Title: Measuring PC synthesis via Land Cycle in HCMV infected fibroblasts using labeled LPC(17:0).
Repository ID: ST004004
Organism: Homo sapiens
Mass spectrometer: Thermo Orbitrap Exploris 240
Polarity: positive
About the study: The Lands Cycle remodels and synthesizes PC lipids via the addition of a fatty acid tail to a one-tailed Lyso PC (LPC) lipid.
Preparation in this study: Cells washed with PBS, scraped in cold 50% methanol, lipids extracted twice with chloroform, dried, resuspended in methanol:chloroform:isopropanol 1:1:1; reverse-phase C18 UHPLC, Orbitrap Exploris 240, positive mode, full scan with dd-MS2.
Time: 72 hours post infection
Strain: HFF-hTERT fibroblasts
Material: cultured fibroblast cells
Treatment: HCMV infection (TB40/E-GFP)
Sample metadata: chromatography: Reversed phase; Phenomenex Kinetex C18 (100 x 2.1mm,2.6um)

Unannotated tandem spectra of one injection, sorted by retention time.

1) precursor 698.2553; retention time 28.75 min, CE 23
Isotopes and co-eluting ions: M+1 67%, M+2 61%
mass/charge: 74.9026 78.9065 130.8956 164.9204 208.0823 239.0948 295.1029 299.0623 369.1232 369.9652 446.7201 468.5543 474.4728 490.6616 580.8304
Intensity: 47 41 53 49 48 66 100 55 92 49 58 43 44 46 55

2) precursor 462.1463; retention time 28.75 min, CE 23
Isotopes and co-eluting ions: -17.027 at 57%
mass/charge: 86.8783 124.0274 387.9412 403.2702
Intensity: 100 88 99 96

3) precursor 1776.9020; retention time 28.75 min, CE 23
mass/charge: 158.9773 705.6325 766.0228 1041.1095 1290.3522 1774.8832
Intensity: 73 73 92 81 86 100

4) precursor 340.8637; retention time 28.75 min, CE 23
mass/charge: 76.0915 81.0109 87.0223 104.8870 244.9394 276.2842 282.9391 290.2538 294.8270 325.9778
Intensity: 77 90 73 84 71 77 71 73 100 80

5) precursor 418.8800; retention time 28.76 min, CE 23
mass/charge: 74.8917 78.0880 92.0424 350.8925 374.2670
Intensity: 47 45 52 100 49

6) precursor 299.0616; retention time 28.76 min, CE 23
mass/charge: 72.0278 76.0941 85.1172 97.9433 103.9387 202.0656 249.9553 257.2343
Intensity: 63 59 61 57 60 100 65 56

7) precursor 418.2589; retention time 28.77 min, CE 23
mass/charge: 60.8864 82.0458 90.9765 125.9341 220.9165 256.8495
Intensity: 100 93 97 91 95 96

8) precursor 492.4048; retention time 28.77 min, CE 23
mass/charge: 57.9647 70.0198 78.9046 109.9092 132.0930 250.2534 322.2001 354.6927 474.8917
Intensity: 73 77 87 66 95 76 82 84 100

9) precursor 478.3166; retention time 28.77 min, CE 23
mass/charge: 68.0613 154.8872 197.8718 297.7082
Intensity: 100 92 98 88

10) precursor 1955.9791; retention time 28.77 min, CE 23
mass/charge: 334.6148 536.1230 753.0160 1010.0138 1129.4503 1133.9283 1279.4031 1330.8179
Intensity: 100 91 94 99 87 97 97 95

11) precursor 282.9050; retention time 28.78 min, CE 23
mass/charge: 57.6811 70.4163 94.4213 100.7684 115.6223 152.7340 164.0174 220.4050
Intensity: 91 100 93 92 89 87 89 90

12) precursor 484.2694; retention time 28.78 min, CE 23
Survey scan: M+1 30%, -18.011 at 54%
mass/charge: 57.1406 61.6842 71.6096 72.2179 96.0297 101.6165 102.5378 146.3398 326.2293 484.2760
Intensity: 100 89 82 81 89 81 85 80 80 96

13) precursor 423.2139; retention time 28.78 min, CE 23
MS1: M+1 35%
mass/charge: 79.7656 85.6884 98.8587 113.5515 148.4556 199.2612 366.6603 374.6302 423.2134
Intensity: 16 14 13 15 14 15 15 18 100

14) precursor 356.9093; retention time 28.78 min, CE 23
mass/charge: 54.9921 66.0162 73.0468 98.1100 202.7636 287.0067 351.9134
Intensity: 61 57 74 56 64 100 58

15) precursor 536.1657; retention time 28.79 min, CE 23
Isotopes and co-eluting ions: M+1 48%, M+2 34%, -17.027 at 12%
mass/charge: 62.0214 71.9318 97.1037 108.0779 153.0231 201.8000 202.1042 281.0522 299.0616 415.0367 503.1074
Intensity: 18 18 19 20 21 19 22 30 100 36 38

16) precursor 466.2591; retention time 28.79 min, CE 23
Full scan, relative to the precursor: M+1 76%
mass/charge: 50.1899 51.2177 59.5313 68.6087 70.9598 71.3502 90.7320 97.4953 99.2451 132.6652 136.4296 352.2858 363.3289
Intensity: 76 87 81 77 83 90 75 86 90 78 87 94 100

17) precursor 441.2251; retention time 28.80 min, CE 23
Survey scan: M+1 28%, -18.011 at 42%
mass/charge: 72.0619 177.0229 285.8568 324.8433 423.0442 441.2245
Intensity: 5 6 5 5 5 100

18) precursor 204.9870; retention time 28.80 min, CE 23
mass/charge: 46.0423 80.0274 88.9780 97.0560 138.1032 162.0800 202.0657 204.9868
Intensity: 12 10 20 9 12 12 20 100

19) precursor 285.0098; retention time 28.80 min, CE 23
mass/charge: 62.2379 63.4226 85.5372 94.8196 112.8229 155.8578 201.3981 223.4736
Intensity: 95 80 89 100 88 89 89 93

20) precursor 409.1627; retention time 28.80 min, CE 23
mass/charge: 88.9783 92.1075 135.9770 225.7795 409.1624
Intensity: 61 37 34 34 100

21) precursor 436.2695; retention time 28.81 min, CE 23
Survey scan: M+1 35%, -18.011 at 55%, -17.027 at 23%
mass/charge: 52.2281 58.1575 59.0397 62.8093 74.7039 83.2747 94.3314 103.1689 116.0595 119.2071 150.5126 229.2499
Intensity: 89 79 87 99 83 77 100 85 75 80 84 94

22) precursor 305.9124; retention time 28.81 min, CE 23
mass/charge: 80.9932 100.0500 108.8871 141.0928 209.9123 281.2746
Intensity: 88 86 92 91 92 100

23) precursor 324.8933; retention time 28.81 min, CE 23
mass/charge: 76.0169 112.0715 253.2339 260.8632
Intensity: 88 100 89 93

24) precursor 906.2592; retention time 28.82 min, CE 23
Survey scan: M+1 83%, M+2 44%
mass/charge: 175.9478 197.0476 298.0099 355.0703 429.0897 677.6191 749.2246
Intensity: 54 60 66 100 70 58 59

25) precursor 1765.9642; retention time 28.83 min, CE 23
mass/charge: 154.2401 211.2216 282.1016 288.3583 292.2991 308.3864 315.1901 937.6786 1007.7067 1197.1493 1607.5897
Intensity: 86 79 82 71 79 76 78 92 88 100 94

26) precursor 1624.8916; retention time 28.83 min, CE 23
mass/charge: 261.2375 940.6722 1028.7020 1195.1150
Intensity: 72 78 91 100

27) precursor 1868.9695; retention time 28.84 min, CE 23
mass/charge: 151.4382 158.5438 185.2869 193.6627 202.3807 445.3754 472.9622 609.5750 886.0339 1303.1892 1727.8717
Intensity: 80 93 91 90 81 82 82 94 83 88 100

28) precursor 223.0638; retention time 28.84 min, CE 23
mass/charge: 66.8997 70.0235 83.9667 141.0845 203.0853 223.0634
Intensity: 15 16 16 14 71 100

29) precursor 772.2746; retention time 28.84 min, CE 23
mass/charge: 80.9481 81.1935 94.5533 107.9667 108.8041 159.0640 170.6696 226.5007
Intensity: 100 77 79 82 83 71 88 82

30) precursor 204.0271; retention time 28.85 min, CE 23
mass/charge: 60.2159 83.4302 90.3354 100.3905 193.8606 204.0269
Intensity: 15 15 12 15 17 100
